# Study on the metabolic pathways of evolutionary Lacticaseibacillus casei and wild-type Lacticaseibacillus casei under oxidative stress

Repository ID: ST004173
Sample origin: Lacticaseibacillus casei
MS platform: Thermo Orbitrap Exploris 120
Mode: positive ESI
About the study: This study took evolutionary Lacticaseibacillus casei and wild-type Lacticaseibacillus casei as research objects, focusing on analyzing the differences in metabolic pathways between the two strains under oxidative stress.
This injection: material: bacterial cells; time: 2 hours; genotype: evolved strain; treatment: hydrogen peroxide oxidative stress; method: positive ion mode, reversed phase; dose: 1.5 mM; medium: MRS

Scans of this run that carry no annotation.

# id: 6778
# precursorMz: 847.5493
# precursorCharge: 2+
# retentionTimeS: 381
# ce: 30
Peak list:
155.070, 5
175.096, 5
177.112, 24
184.073, 6
239.149, 5
264.269, 8
282.279, 29
283.175, 5
283.282, 6
289.253, 4
300.290, 10
307.263, 100
308.267, 13
309.278, 5
310.312, 7
327.202, 4
351.290, 4
648.629, 14
649.633, 9
666.639, 68
667.643, 52
765.457, 5

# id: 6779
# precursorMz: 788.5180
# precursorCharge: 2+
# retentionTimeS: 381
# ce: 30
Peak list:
184.073, 100
185.077, 9
307.263, 10

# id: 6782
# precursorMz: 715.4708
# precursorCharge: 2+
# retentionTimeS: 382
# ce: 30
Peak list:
155.071, 10
161.133, 4
175.097, 6
177.112, 22
195.122, 7
199.097, 5
239.149, 7
243.122, 8
245.226, 7
263.238, 5
282.281, 5
283.176, 6
287.149, 9
306.279, 19
307.263, 100
308.266, 15
309.280, 5
331.174, 6
339.287, 6
375.205, 5

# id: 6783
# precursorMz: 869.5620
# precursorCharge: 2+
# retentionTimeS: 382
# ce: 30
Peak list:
155.070, 7
175.096, 6
177.112, 22
239.148, 6
283.176, 5
289.252, 5
307.263, 100
308.267, 16
309.278, 16
327.202, 4
786.463, 4
787.467, 11
787.972, 5

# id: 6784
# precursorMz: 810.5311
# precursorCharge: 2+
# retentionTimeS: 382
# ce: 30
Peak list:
155.070, 7
175.097, 6
177.112, 24
184.073, 100
195.122, 5
239.148, 6
252.269, 5
264.268, 55
282.279, 5
283.176, 5
287.148, 5
307.263, 83
308.267, 16
309.278, 8
331.174, 4
552.536, 10
630.620, 6
1596.966, 5

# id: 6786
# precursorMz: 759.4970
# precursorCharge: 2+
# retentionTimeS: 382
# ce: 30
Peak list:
155.070, 5
175.096, 6
177.112, 22
184.073, 35
195.123, 5
239.149, 7
243.122, 4
245.226, 5
283.175, 5
287.150, 6
307.263, 100
308.267, 11
309.278, 6
313.273, 16
314.278, 4
331.175, 4
339.289, 5

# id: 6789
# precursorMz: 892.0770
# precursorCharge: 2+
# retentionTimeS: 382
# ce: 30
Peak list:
155.071, 6
175.097, 6
177.112, 24
239.149, 7
283.176, 5
289.253, 5
307.263, 100
308.267, 19
309.278, 10
351.290, 4
808.477, 11
808.977, 6
809.985, 7

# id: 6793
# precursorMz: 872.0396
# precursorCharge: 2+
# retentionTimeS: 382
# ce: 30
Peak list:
177.112, 9
305.156, 8
307.263, 71
308.266, 14
309.278, 17
349.184, 11
393.209, 11
437.235, 15
481.262, 17
525.287, 17
569.314, 15
575.501, 9
692.655, 16
699.466, 12
743.491, 13
787.503, 16
1417.854, 9
1419.793, 100
1420.788, 49
1461.882, 14
1463.816, 36
1464.813, 13
1505.902, 11
1506.926, 8
1549.945, 14
1550.940, 9
1593.962, 8
1697.047, 11

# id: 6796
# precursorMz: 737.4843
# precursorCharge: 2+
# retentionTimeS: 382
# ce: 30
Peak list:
155.070, 6
175.096, 6
177.112, 25
195.122, 5
239.149, 7
243.123, 5
245.226, 6
263.237, 4
283.174, 6
287.149, 6
307.263, 100
308.266, 15
309.278, 8
331.176, 4

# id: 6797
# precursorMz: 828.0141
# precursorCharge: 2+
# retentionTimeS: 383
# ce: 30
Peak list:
165.113, 14
177.112, 8
184.074, 9
305.157, 8
307.263, 69
308.266, 14
309.279, 13
349.182, 10
393.209, 12
437.234, 14
481.262, 17
525.288, 17
569.313, 11
611.417, 8
699.463, 11
743.493, 7
1155.638, 7
1199.658, 8
1331.740, 100
1332.742, 46
1373.838, 10
1375.768, 44
1376.762, 22
1417.871, 15
1461.895, 12
1505.922, 9
1608.988, 7
1638.018, 9

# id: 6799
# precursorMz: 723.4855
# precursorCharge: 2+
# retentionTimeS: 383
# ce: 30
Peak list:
155.071, 5
177.111, 8
184.073, 10
306.278, 8
307.260, 17
308.267, 7
309.279, 5
313.275, 6
495.266, 59
496.269, 5
551.329, 100
552.331, 13
607.391, 76
608.393, 8
663.454, 19
705.580, 6

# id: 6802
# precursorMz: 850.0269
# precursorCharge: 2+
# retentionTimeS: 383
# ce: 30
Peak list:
177.113, 10
184.073, 10
307.263, 75
308.267, 14
309.278, 14
349.184, 10
393.207, 12
437.235, 16
481.261, 19
525.288, 19
569.317, 10
655.442, 10
699.466, 13
743.496, 13
787.521, 9
1199.648, 9
1243.692, 9
1373.832, 9
1375.766, 100
1376.764, 53
1417.879, 13
1419.795, 42
1420.785, 21
1461.893, 13
1505.926, 15
1549.956, 10
1653.031, 11
1682.031, 8
